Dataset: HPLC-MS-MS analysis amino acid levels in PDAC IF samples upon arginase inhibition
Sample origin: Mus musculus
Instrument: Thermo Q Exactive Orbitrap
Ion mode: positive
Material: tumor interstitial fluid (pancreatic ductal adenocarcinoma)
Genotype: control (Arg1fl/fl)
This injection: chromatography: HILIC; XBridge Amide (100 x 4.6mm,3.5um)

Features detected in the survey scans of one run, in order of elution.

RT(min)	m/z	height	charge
10.35	247.9644	1.8e5	-
10.35	272.9566	1.2e5	-
10.35	498.0068	1.1e5	-
10.35	160.9585	7.9e4	-
10.35	236.9979	6.8e4	-
10.35	451.9798	6.1e4	-
10.35	123.9714	5.7e4	-
10.35	265.9307	5.7e4	-
10.38	205.0347	8.0e5	-
10.38	223.9459	5.6e5	-
10.38	262.9814	3.1e5	-
10.38	147.9979	2.7e5	-
10.38	266.9227	2.6e5	-
10.38	134.0687	2.3e5	-
10.38	280.0916	2.1e5	-
10.38	234.9174	2.0e5	-
10.38	104.0083	1.9e5	-
10.38	490.0198	1.5e5	-
10.38	167.0581	1.3e5	-
10.38	366.8914	1.2e5	-
10.38	115.0695	1.1e5	-
10.38	348.9255	1.0e5	-
10.38	243.9485	9.1e4	-
10.38	360.9575	8.7e4	-
10.38	476.0246	8.5e4	-
10.38	250.1777	8.3e4	-
10.38	120.9616	8.0e4	-
10.38	327.9303	7.2e4	-
10.38	348.9905	6.9e4	-
10.38	151.0840	6.8e4	-
10.38	404.2059	6.2e4	-
10.38	200.0681	4.5e4	-
10.38	225.9437	4.3e4	-
10.40	408.0165	2.6e5	-
10.40	226.9302	2.2e5	-
10.40	432.0349	1.4e5	-
10.40	392.9151	9.9e4	-
10.40	148.0843	7.1e4	-
10.40	288.9305	5.5e4	-
10.43	180.9037	7.4e5	-
10.43	310.9123	1.1e5	-
10.43	80.9537	1.1e5	-
10.43	250.8916	9.6e4	-
10.43	204.9223	7.5e4	-
10.43	241.0307	7.0e4	-
10.43	416.0035	6.9e4	-
10.43	209.9901	6.6e4	-
10.43	242.9042	6.2e4	-
10.43	414.8967	5.8e4	-
10.43	263.9384	5.7e4	-
10.43	238.8624	4.6e4	-
10.43	367.9977	4.5e4	-
10.45	326.0135	8.2e5	-
10.45	201.9640	8.0e5	-
10.45	122.9454	2.7e5	-
10.45	350.0320	2.7e5	-
10.45	184.0646	2.6e5	-
10.45	168.9635	2.5e5	-
10.45	168.9459	2.2e5	-
10.45	285.9953	1.9e5	-
10.45	347.9953	1.7e5	-
10.45	265.1114	1.7e5	-
10.45	75.0570	1.7e5	-
10.45	391.0374	1.4e5	-
10.45	327.0085	1.1e5	-
10.45	218.9172	1.0e5	-
10.45	162.8995	1.0e5	-
10.45	226.9041	9.4e4	-
10.45	202.8857	8.9e4	-
10.45	217.0460	8.6e4	-
10.45	266.1596	7.8e4	-
10.45	332.8943	7.7e4	-
10.45	245.0141	7.1e4	-
10.45	366.0056	6.9e4	-
10.45	203.9619	6.9e4	-
10.45	300.8623	6.8e4	-
10.45	153.0633	5.9e4	-
10.45	282.8965	4.7e4	-
10.47	160.9012	5.8e5	-
10.47	268.0295	4.3e5	-
10.47	206.0652	1.8e5	-
10.47	146.9817	1.5e5	-
10.47	180.9786	1.0e5	-
10.47	276.1550	1.0e5	-
10.47	266.0105	8.8e4	-
10.47	109.0759	8.5e4	-
10.47	301.9690	8.4e4	-
10.47	363.9690	6.9e4	-
10.47	287.9924	6.2e4	-
10.47	220.8963	5.3e4	-
10.47	200.8939	4.4e4	-
10.50	369.0556	2.2e5	-
10.50	283.9668	1.8e5	-
10.50	184.9196	1.7e5	-
10.50	113.0838	1.4e5	-
10.50	98.9187	1.3e5	-
10.50	112.0909	9.9e4	-
10.50	242.8782	7.2e4	-
10.50	239.9199	7.2e4	-
10.50	312.0192	4.5e4	-
10.50	151.0614	3.7e4	-
10.52	95.0603	6.6e5	-
10.52	278.8805	7.8e4	-
10.52	187.1550	5.0e4	-
10.55	284.0033	1.4e5	-
10.55	321.9223	7.1e4	-
10.55	207.0523	6.7e4	-
10.55	142.0203	6.6e4	-
10.55	240.9247	5.3e4	-
10.57	158.9219	6.1e5	-
10.57	264.0136	2.6e5	-
10.57	206.0449	1.6e5	-
10.57	196.8775	1.4e5	-
10.57	278.9552	1.0e5	-
10.57	261.1307	6.3e4	-
10.57	206.0680	6.3e4	-
10.57	423.9900	3.6e4	-
10.60	222.0048	5.1e5	-
10.60	347.0737	5.0e5	-
10.60	305.0269	1.3e5	-
10.60	246.0090	1.0e5	-
10.60	217.9380	8.3e4	-
10.60	184.9379	5.1e4	-
10.60	199.9487	4.6e4	-
10.60	160.9200	4.4e4	-
10.60	337.1450	4.3e4	-
10.60	427.0761	3.9e4	-
10.60	60.0810	3.8e4	-
10.60	305.1566	3.4e4	-
10.62	217.1044	8.9e4	-
10.62	188.0077	7.9e4	-
10.62	262.1394	5.3e4	-
10.62	266.0759	4.9e4	-
10.62	138.1157	4.0e4	-
10.62	184.0049	3.5e4	-
10.62	84.0574	3.2e4	-
10.65	179.9823	4.9e5	-
10.65	283.0449	1.5e5	-
10.65	411.1024	1.2e5	-
10.65	195.1227	8.6e4	-
10.65	385.0298	8.2e4	-
10.65	407.0114	4.4e4	-
10.65	281.0208	4.3e4	-
10.65	467.0322	4.0e4	-
10.65	181.9804	3.6e4	-
10.65	198.0526	3.4e4	-
10.65	183.1128	3.3e4	-
10.67	184.0570	9.2e4	-
10.67	142.0216	6.0e4	-
10.67	184.1603	5.1e4	-
10.67	342.0617	3.8e4	-
10.72	184.0417	7.0e4	-
10.72	187.0803	3.0e4	-
10.74	123.0552	8.8e5	-
10.74	242.1261	5.3e5	1
10.74	165.0878	2.6e5	-
10.74	206.0469	1.5e5	-
10.74	363.0479	9.2e4	-
10.74	487.0977	6.6e4	-
10.74	184.0917	6.5e4	-
10.74	299.9407	6.5e4	-
10.74	170.0574	6.4e4	-
10.74	183.9868	6.3e4	-
10.74	281.9847	6.2e4	-
10.74	108.0574	6.2e4	-
10.74	447.0792	3.9e4	-
10.77	184.0659	6.0e5	-
10.77	325.0918	5.4e5	1
10.77	304.0317	5.3e5	1
10.77	224.0271	4.7e5	-
10.77	484.2757	2.9e5	1
10.77	162.1123	2.6e5	-
10.77	156.0767	2.5e5	-
10.77	341.9872	2.0e5	-
10.77	259.9849	1.7e5	-
10.77	160.1331	1.6e5	-
10.77	148.0603	1.5e5	-
10.77	279.9875	1.3e5	-
10.77	364.0435	7.2e4	-
10.77	297.5876	6.1e4	-
10.77	98.9837	5.4e4	-
10.77	348.0690	5.4e4	-
10.77	390.1241	5.1e4	-
10.77	141.1021	4.7e4	-
10.77	395.1949	4.2e4	-
10.77	259.9606	3.8e4	-
10.77	263.2044	3.4e4	-
10.77	177.1231	3.4e4	-
10.80	184.0645	5.6e5	-
10.80	146.9815	9.4e4	-
10.80	184.0445	7.8e4	-
10.80	182.9148	5.5e4	-
10.80	334.0819	5.0e4	-
10.80	185.2414	4.5e4	-
10.80	224.0331	4.4e4	-
10.80	206.0770	4.1e4	-
10.80	245.1146	3.8e4	-
10.80	166.0265	3.8e4	-
10.80	391.0649	3.8e4	-
10.80	164.1279	3.7e4	-
10.80	162.9555	3.2e4	-
10.82	184.0596	1.3e5	-
10.82	184.1008	1.1e5	-
10.82	184.0472	7.5e4	-
10.84	90.0913	6.9e5	1
10.84	124.9998	1.8e5	-
10.84	169.0971	3.8e4	-
10.84	308.5786	3.7e4	-
10.84	141.0479	3.1e4	-
10.87	389.1205	3.9e5	-
10.87	242.6416	3.3e5	2
10.87	262.0503	2.3e5	-
10.87	198.0884	1.2e5	-
10.87	258.6625	8.6e4	2
10.87	173.0211	5.6e4	-
10.87	248.1697	5.1e4	-
10.89	399.1437	7.4e5	1
10.89	223.0323	3.7e5	-
10.89	185.0705	2.5e5	-
10.89	405.0946	1.1e5	-
10.89	284.0320	9.3e4	-
10.89	323.0674	9.1e4	-
10.89	298.0966	8.8e4	-
10.89	176.1390	7.0e4	-
10.89	181.1197	4.5e4	-
10.89	203.0470	3.7e4	-
10.89	163.1155	3.1e4	-
10.89	176.0919	3.1e4	-
10.92	184.1576	6.4e4	-
10.92	184.0393	5.1e4	-
10.92	300.0060	4.6e4	-
10.92	170.0926	4.1e4	-
10.94	130.0498	7.3e4	-
10.94	434.8915	7.2e4	-
10.94	185.2433	5.4e4	-
10.99	184.0799	3.6e5	-
10.99	282.0409	9.8e4	-
10.99	147.0762	5.6e4	-
10.99	184.0946	5.0e4	-
11.02	132.0768	1.3e5	-
11.02	204.1223	6.9e4	-
11.02	125.0759	5.2e4	-
11.02	161.1283	4.4e4	-
11.02	357.1220	3.8e4	-
11.04	164.0738	3.6e5	1
11.04	206.0455	7.8e4	-
11.04	206.0470	7.2e4	-
11.04	142.1226	3.6e4	-
11.04	142.0218	3.5e4	-
11.09	218.9839	4.3e4	-
11.17	81.0447	8.8e5	-
11.17	123.0552	8.4e5	-
11.17	286.2485	1.7e5	-
11.17	195.1229	1.0e5	-
11.17	243.0991	6.0e4	-
11.17	302.2432	4.5e4	-
11.17	172.1191	4.5e4	-
11.17	422.1945	3.7e4	-
11.17	300.2012	3.6e4	-
11.17	344.2272	3.6e4	-
11.17	274.2372	3.1e4	-
11.17	102.0661	3.1e4	-
11.19	182.9137	5.0e4	-
11.19	185.2436	4.6e4	-
11.19	96.9277	3.9e4	-
11.19	184.0954	3.2e4	-
11.34	221.1493	3.9e4	-
11.37	166.0975	4.0e4	-
11.39	149.1284	3.4e5	1
11.39	324.1577	4.7e4	-
11.39	223.0581	4.6e4	-
11.42	203.1398	4.6e4	-
11.42	149.0707	4.0e4	-
11.42	279.0048	3.0e4	-
11.45	81.0447	8.6e5	-
11.45	74.0600	8.2e5	-
11.45	127.1229	2.4e5	-
11.45	176.8751	5.4e4	-
11.45	241.1057	4.0e4	-
11.47	153.0900	2.6e5	-
11.47	201.0262	3.9e4	-
11.47	139.1227	3.2e4	-
11.50	117.1134	2.3e5	-
11.50	317.0555	1.3e5	-
11.50	155.0870	9.1e4	-
11.50	196.9524	6.2e4	-
11.50	225.0718	3.3e4	-
11.52	237.9786	1.4e5	-
11.52	225.1317	5.4e4	-
11.52	351.1575	4.5e4	-
11.60	74.0600	8.3e5	-
11.60	203.1599	9.1e4	-
11.60	357.9611	3.8e4	-
11.62	133.1045	1.9e5	-
11.62	121.0872	1.6e5	-
11.62	138.1157	3.5e4	-
11.65	122.0782	2.0e5	-
11.65	320.0045	6.7e4	-
11.65	148.0965	5.3e4	-
11.65	258.0044	3.1e4	-
11.67	279.6856	2.7e5	-
11.70	122.0791	2.8e5	-
11.70	198.1608	2.0e5	-
11.70	140.0978	1.7e5	-
11.70	204.1472	1.7e5	-
11.70	140.1199	1.1e5	-
11.70	282.0483	9.8e4	-
11.70	177.0605	7.3e4	-
11.70	158.1287	7.1e4	-
11.70	168.1388	6.9e4	-
11.70	317.1549	4.7e4	-
11.70	140.0697	4.7e4	-
11.70	260.0576	3.9e4	-
11.70	133.0913	3.8e4	-
11.70	276.0315	3.7e4	-
11.70	341.0642	3.6e4	-
11.70	116.0743	3.4e4	-
11.70	159.0915	3.3e4	-
11.70	171.1127	3.2e4	-
11.72	122.0937	3.0e5	-
11.72	345.1545	1.4e5	-
11.72	122.1091	1.4e5	-
11.72	140.0949	1.2e5	-
11.72	298.0221	1.1e5	-
11.72	303.1084	6.7e4	-
11.72	260.1075	4.8e4	-
11.72	118.1226	4.2e4	-
11.72	116.0747	4.0e4	-
11.75	162.0897	7.8e5	-
11.75	140.0999	3.8e5	-
11.75	122.1005	1.9e5	-
11.75	361.1280	1.1e5	-
11.75	339.1459	9.4e4	-
11.75	175.1439	9.3e4	-
11.75	399.1669	8.9e4	-
11.75	278.2048	8.8e4	-
11.75	122.1212	6.9e4	-
11.75	375.1221	5.9e4	-
11.75	171.0528	5.6e4	-
11.75	345.0771	5.5e4	-
11.75	276.0403	4.4e4	-
11.75	216.2264	3.5e4	-
11.75	137.1072	3.4e4	-
11.75	115.0632	3.1e4	-
11.77	122.0798	4.6e5	-
11.77	140.1151	4.4e5	-
11.77	121.0873	3.9e5	-
11.77	122.0921	2.3e5	-
11.77	281.1267	1.8e5	-
11.77	301.1516	1.2e5	-
11.77	140.0858	9.5e4	-
11.77	258.1098	9.1e4	-
11.77	139.3364	9.1e4	-
11.77	140.0716	9.0e4	-
11.77	122.1027	8.2e4	-
11.77	383.1109	6.0e4	-
11.77	140.0799	5.6e4	-
11.77	252.1438	5.6e4	-
11.77	180.0618	5.5e4	-
11.77	443.1314	5.4e4	-
11.77	184.0970	5.1e4	-
11.77	147.0782	4.8e4	-
11.77	377.1757	4.7e4	-
11.77	437.1226	4.5e4	-
11.77	375.0973	3.2e4	-
11.79	178.0636	8.5e5	-
11.79	140.1260	3.7e5	-
11.79	140.1182	2.6e5	-
11.79	122.0905	1.7e5	-
11.79	140.0498	1.6e5	-
11.79	238.0756	1.2e5	-
11.79	134.0939	1.1e5	-
11.79	139.3376	9.6e4	-
11.79	140.8842	9.1e4	-
11.79	122.0679	8.7e4	-
11.79	139.3398	7.5e4	-
11.79	122.1306	6.8e4	-
11.79	155.0788	6.6e4	-
11.79	421.1485	5.7e4	-
11.79	260.0666	5.5e4	-
11.79	139.0990	5.1e4	-
11.79	184.1013	4.8e4	-
11.79	222.0982	4.7e4	-
11.79	123.0884	4.6e4	-
11.79	87.0916	3.5e4	-
11.82	123.0551	7.5e5	-
11.82	200.0456	5.6e5	-
11.82	216.0194	1.5e5	-
11.82	133.0927	9.3e4	-
11.82	280.1873	7.4e4	-
11.82	140.8815	7.3e4	-
11.82	456.2550	6.1e4	-
11.82	322.1695	5.0e4	-
11.82	93.0991	4.6e4	-
11.82	419.0867	4.1e4	-
11.82	240.0380	3.9e4	-
11.84	121.0941	7.6e5	-
11.84	279.1022	3.3e5	-
11.84	121.1003	2.3e5	-
11.84	272.1975	2.0e5	-
